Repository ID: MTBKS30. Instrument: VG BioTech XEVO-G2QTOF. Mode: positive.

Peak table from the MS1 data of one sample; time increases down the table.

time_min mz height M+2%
12.35 207.153 1.7e2 -
12.35 106.903 1.4e2 -
12.36 367.189 1.8e2 -
12.36 279.232 1.5e2 -
12.37 355.413 2.5e2 -
12.37 187.123 2.1e2 -
12.37 235.182 2.0e2 -
12.37 415.184 1.3e2 -
12.37 284.330 2.7e2 -
12.38 338.349 2.2e2 -
12.38 187.127 1.6e2 -
12.41 207.158 3.5e2 -
12.41 79.024 2.0e2 -
12.41 182.186 1.7e2 -
12.41 279.098 1.7e2 -
12.41 383.182 1.5e2 -
12.42 289.138 2.1e2 -
12.42 111.089 1.5e2 -
12.42 413.172 1.4e2 -
12.42 399.210 1.2e2 -
12.43 525.216 1.2e2 -
12.43 229.140 1.2e2 -
12.44 242.283 4.3e2 -
12.44 235.132 1.5e2 -
12.45 149.024 1.7e2 -
12.46 335.195 2.3e2 -
12.46 391.279 2.0e2 -
12.46 233.078 1.9e2 -
12.46 295.223 1.4e2 -
12.46 721.493 1.2e2 -
12.46 279.091 2.9e2 -
12.46 136.020 1.8e2 -
12.46 142.123 1.3e2 -
12.47 251.187 3.0e2 -
12.47 366.367 2.4e2 -
12.47 536.158 1.8e2 -
12.47 392.289 1.7e2 -
12.48 557.097 3.2e2 -
12.48 103.130 2.0e2 -
12.49 104.106 2.7e2 -
12.49 112.017 1.9e2 -
12.50 129.066 1.8e2 -
12.50 151.094 1.5e2 -
12.50 116.106 1.2e2 -
12.50 293.209 1.8e2 -
12.50 391.276 1.4e2 -
12.51 354.401 2.4e2 -
12.51 142.097 2.3e2 -
12.51 365.175 2.2e2 -
12.51 569.375 1.8e2 -
12.52 289.141 4.3e2 -
12.52 536.168 4.0e2 -
12.52 102.072 2.2e2 -
12.52 219.972 2.0e2 -
12.52 509.225 1.8e2 -
12.52 537.164 1.7e2 -
12.52 273.172 1.6e2 -
12.52 349.190 1.5e2 -
12.52 538.171 1.2e2 -
12.55 340.356 3.1e2 -
12.55 349.183 2.9e2 -
12.55 191.962 2.0e2 -
12.55 102.093 1.2e2 -
12.56 254.148 2.6e2 -
12.56 281.245 1.6e2 -
12.56 381.164 1.5e2 -
12.56 60.044 1.5e2 -
12.56 252.210 1.3e2 -
12.56 149.021 1.2e2 -
12.56 207.160 4.5e2 -
12.56 351.193 2.2e2 -
12.56 517.298 1.5e2 -
12.56 633.440 1.5e2 -
12.56 129.063 1.5e2 -
12.57 383.184 1.6e2 -
12.57 349.171 1.5e2 -
12.58 103.956 2.6e2 -
12.58 122.096 1.4e2 -
12.59 235.178 2.7e2 -
12.59 354.415 2.4e2 -
12.59 415.194 1.5e2 -
12.59 187.124 1.4e2 -
12.60 242.285 3.8e2 -
12.60 338.346 1.7e2 -
12.60 281.249 1.4e2 -
12.60 235.184 1.4e2 -
12.61 100.074 1.6e2 -
12.61 429.241 1.2e2 -
12.62 149.023 1.7e2 -
12.62 115.085 1.5e2 -
12.62 88.075 1.3e2 -
12.62 255.164 1.2e2 -
12.62 112.086 3.6e2 -
12.62 367.189 3.4e2 -
12.62 721.504 1.2e2 -
12.63 182.192 3.7e2 -
12.63 721.484 1.7e2 -
12.63 353.211 1.6e2 -
12.64 104.108 3.0e2 -
12.65 104.106 3.0e2 -
12.65 103.131 2.8e2 -
12.65 335.197 2.1e2 -
12.65 349.177 1.9e2 -
12.66 111.089 2.9e2 -
12.66 170.096 2.5e2 -
12.66 589.414 1.3e2 -
12.66 365.177 2.6e2 -
12.66 229.143 1.8e2 -
12.69 279.232 1.3e2 -
12.70 111.092 2.6e2 -
12.70 182.189 2.3e2 -
12.70 195.122 1.8e2 -
12.71 289.142 3.9e2 -
12.71 207.159 3.7e2 -
12.71 281.246 1.6e2 -
12.71 182.991 1.5e2 -
12.71 279.093 2.7e2 -
12.71 79.022 1.8e2 -
12.71 142.123 1.6e2 -
12.71 151.094 1.5e2 -
12.71 252.215 1.4e2 -
12.71 343.227 1.3e2 -
12.73 236.142 3.5e2 -
12.73 251.191 2.8e2 -
12.73 219.973 2.8e2 -
12.73 254.161 1.8e2 -
12.73 111.022 1.6e2 -
12.73 178.945 1.4e2 -
12.74 104.106 3.1e2 -
12.74 189.961 2.2e2 -
12.75 112.089 2.1e2 -
12.75 114.090 1.8e2 -
12.75 191.960 1.6e2 -
12.75 289.146 2.1e2 -
12.75 129.069 1.7e2 -
12.75 158.154 1.2e2 -
12.78 114.015 4.2e2 -
12.78 143.981 3.7e2 -
12.78 148.062 2.3e2 -
12.78 218.975 1.7e2 -
12.78 136.064 1.6e2 -
12.82 132.531 4.4e2 -
12.82 201.976 4.3e2 -
12.82 117.959 4.3e2 -
12.82 91.007 4.0e2 -
12.82 144.987 3.7e2 -
12.82 252.462 2.1e2 -
12.85 106.089 2.1e2 -
12.86 153.956 2.8e2 -
12.86 171.994 1.9e2 -
12.86 194.003 1.4e2 -
12.87 130.491 2.1e2 -
12.87 150.988 1.8e2 -
12.87 155.967 1.8e2 -
12.88 127.968 2.2e2 -
12.88 221.998 1.7e2 -
12.89 127.974 3.4e2 -
12.89 176.955 2.9e2 -
12.89 153.012 1.8e2 -
12.89 110.525 1.3e2 -
12.89 180.985 1.3e2 -
12.89 228.975 1.2e2 -
12.90 130.008 3.9e2 -
12.90 140.952 3.6e2 -
12.90 102.012 2.5e2 -
12.90 124.956 2.4e2 -
12.90 193.008 1.6e2 -
12.90 167.983 1.6e2 -
12.90 156.968 1.4e2 -
12.91 108.961 3.2e2 -
12.91 258.891 3.1e2 -
12.91 168.998 1.5e2 -
12.91 315.884 1.3e2 -
12.91 151.978 1.2e2 -
12.91 258.907 3.9e2 -
12.91 242.983 1.9e2 -
12.91 149.935 1.7e2 -
12.92 258.915 3.3e2 -
12.92 253.908 2.9e2 -
12.92 257.913 1.9e2 -
12.92 151.981 1.8e2 -
12.92 229.930 1.6e2 -
12.92 171.150 1.6e2 -
12.92 166.991 1.4e2 -
12.92 249.916 3.9e2 -
12.92 258.885 2.7e2 -
12.92 160.982 2.2e2 -
12.92 161.981 1.8e2 -
12.93 111.523 3.6e2 -
12.93 243.884 3.3e2 -
12.93 341.809 3.1e2 -
12.93 255.915 2.6e2 -
12.93 213.890 2.4e2 -
12.93 313.814 1.7e2 -
12.93 159.984 1.4e2 -
12.94 202.953 4.0e2 -
12.94 125.965 3.3e2 -
12.97 166.987 2.0e2 -
12.97 155.991 1.6e2 -
12.97 111.968 1.5e2 -
12.97 106.084 1.2e2 -
12.98 183.988 3.7e2 -
12.98 143.039 3.3e2 -
12.98 137.988 3.2e2 -
12.98 274.857 2.5e2 -
12.98 242.891 2.3e2 -
12.98 141.978 2.1e2 -
12.98 200.975 1.7e2 -
12.98 152.995 1.7e2 -
13.00 90.007 2.8e2 -
13.01 140.992 1.7e2 -
13.01 141.000 1.5e2 -
13.01 166.980 1.4e2 -
13.01 147.935 1.4e2 -
13.02 139.985 4.2e2 -
13.02 214.892 1.4e2 -
13.02 259.891 1.3e2 -
13.02 220.430 1.2e2 -
13.04 111.984 2.9e2 -
13.04 156.993 2.8e2 -
13.04 128.967 1.5e2 -
13.05 147.971 2.8e2 -
13.05 102.013 2.3e2 -
13.05 108.958 1.5e2 -
13.05 181.975 1.5e2 -
13.06 141.982 3.4e2 -
13.06 180.988 3.1e2 -
13.06 109.021 2.9e2 -
13.06 117.932 1.2e2 -
13.10 142.958 3.5e2 -
13.10 287.893 2.9e2 -
13.10 172.955 2.6e2 -
13.10 223.993 2.2e2 -
13.10 200.993 1.9e2 -
13.10 137.962 1.8e2 -
13.10 112.956 1.7e2 -
13.10 170.968 1.6e2 -
13.10 167.981 1.3e2 -
13.11 242.884 1.3e2 -
13.13 208.944 1.9e2 -
13.13 165.980 1.7e2 -
13.16 159.969 3.8e2 -
13.16 89.940 1.7e2 -
13.17 183.957 1.2e2 -
13.19 180.991 3.2e2 -
13.19 102.010 1.3e2 -
13.20 184.957 1.8e2 -
13.20 172.994 1.4e2 -
13.24 303.886 2.2e2 -
13.24 148.976 1.8e2 -
13.24 187.960 1.7e2 -
13.24 137.966 1.6e2 -
13.25 193.929 2.7e2 -
13.25 223.985 1.5e2 -
13.26 114.962 2.2e2 -
13.26 304.893 1.2e2 -
13.27 202.955 3.2e2 -
13.27 275.884 2.8e2 -
13.27 161.970 1.5e2 -
13.27 91.503 1.3e2 -
13.28 258.883 3.5e2 -
13.28 276.895 1.9e2 -
13.28 125.966 1.7e2 -
13.30 128.971 2.3e2 -
13.30 130.007 1.7e2 -
13.30 201.867 1.3e2 -
13.31 287.889 2.0e2 -
13.31 180.986 1.7e2 -
13.31 235.870 1.5e2 -
13.31 160.974 1.2e2 -
13.32 139.965 4.0e2 -
13.32 199.989 3.7e2 -
13.32 117.931 3.1e2 -
13.32 131.967 2.4e2 -
13.32 114.972 2.4e2 -
13.32 195.950 1.3e2 -
13.32 193.934 1.2e2 -
13.33 158.004 4.3e2 -
13.33 200.975 1.7e2 -
13.36 263.865 1.3e2 -
13.36 195.946 1.2e2 -
13.37 112.955 2.4e2 -
13.37 241.879 1.5e2 -
13.37 125.960 1.4e2 -
13.37 262.856 1.3e2 -
13.37 172.955 1.2e2 -
13.38 142.989 1.3e2 -
13.40 182.959 2.9e2 -
13.40 154.993 2.5e2 -
13.40 126.955 1.7e2 -
13.40 126.968 1.4e2 -
13.40 145.950 1.3e2 -
13.40 259.896 1.2e2 -
13.41 131.972 1.3e2 -
13.41 236.937 1.3e2 -
13.42 96.963 3.4e2 -
13.42 169.974 2.8e2 -
13.42 276.896 2.3e2 -
13.42 111.967 1.2e2 -
13.43 208.944 2.2e2 -
13.43 145.958 2.2e2 -
13.43 153.129 1.3e2 -
13.44 107.950 3.6e2 -
13.44 102.013 1.3e2 -
13.45 172.979 1.9e2 -
13.45 148.977 1.7e2 -
13.45 263.867 1.7e2 -
13.46 126.970 1.7e2 -
13.46 178.946 1.6e2 -
13.49 172.975 1.4e2 -
13.50 186.980 2.5e2 -
13.51 107.952 2.5e2 -
13.51 147.930 2.0e2 -
13.51 140.995 2.0e2 -
13.51 169.966 1.7e2 -
13.51 235.867 1.5e2 -
13.51 183.988 1.4e2 -
13.52 187.962 2.3e2 -
13.52 178.942 1.9e2 -
13.52 114.968 1.6e2 -
13.52 111.021 1.4e2 -
13.53 184.960 1.4e2 -
13.54 136.955 2.0e2 -
13.56 126.956 1.5e2 -
13.56 191.936 1.2e2 -
13.57 276.895 1.6e2 -
13.58 186.982 2.1e2 -
13.58 133.950 1.2e2 -
13.59 202.946 1.5e2 -
13.60 275.886 1.3e2 -
13.60 111.985 1.3e2 -
13.63 161.972 2.5e2 -
13.63 263.862 2.0e2 -
13.64 158.002 2.3e2 -
13.64 148.977 1.3e2 -
13.65 263.869 2.1e2 -
13.65 169.976 1.8e2 -
13.65 200.971 1.2e2 -
13.66 241.889 2.8e2 -
13.66 184.983 2.6e2 -
13.67 131.932 1.4e2 -
13.68 89.939 1.9e2 -
13.68 246.863 1.5e2 -
13.69 275.892 1.5e2 -
13.69 163.963 1.2e2 -
13.69 200.976 1.2e2 -
13.70 287.889 1.5e2 -
13.71 164.944 2.5e2 -
13.71 147.933 1.8e2 -
13.72 131.972 1.3e2 -
13.76 145.929 4.2e2 -
13.76 258.882 2.3e2 -
13.76 137.963 1.4e2 -
13.76 133.951 1.2e2 -
13.77 258.887 3.0e2 -
13.77 131.927 1.7e2 -
13.78 187.962 2.6e2 -
13.78 136.943 1.3e2 -
13.79 241.881 1.9e2 -
13.79 126.971 1.7e2 -
13.79 159.959 1.4e2 -
13.80 100.931 2.8e2 -
13.80 161.965 2.2e2 -
13.80 140.997 1.6e2 -
13.81 184.985 3.0e2 -
13.81 154.989 1.7e2 -
13.82 164.948 4.4e2 -
13.82 241.886 2.6e2 -
13.82 116.948 1.9e2 -
13.82 153.126 1.2e2 -
13.83 246.861 1.7e2 -
13.83 96.957 1.7e2 -
13.84 156.967 2.3e2 -
13.84 186.978 1.3e2 -
13.84 131.967 2.1e2 -
13.84 133.950 1.4e2 -
13.85 182.960 2.6e2 -
13.85 153.127 1.6e2 -
13.86 149.929 2.4e2 -
13.86 235.873 1.7e2 -
13.87 195.952 1.3e2 -
13.88 161.969 2.9e2 -
13.91 258.886 2.5e2 -
13.91 89.940 1.6e2 -
13.91 171.148 1.3e2 -
13.91 154.992 1.3e2 -
13.91 164.947 4.3e2 -
13.92 263.872 1.5e2 -
13.92 112.956 1.3e2 -
13.95 140.992 1.8e2 -
13.97 195.948 2.5e2 -
13.97 169.978 1.2e2 -
13.98 154.964 2.0e2 -
13.98 172.977 1.5e2 -
13.98 100.931 2.6e2 -
13.99 241.885 2.5e2 -
13.99 235.867 2.5e2 -
14.00 187.957 1.4e2 -
14.02 246.863 2.3e2 -
14.02 258.885 1.7e2 -
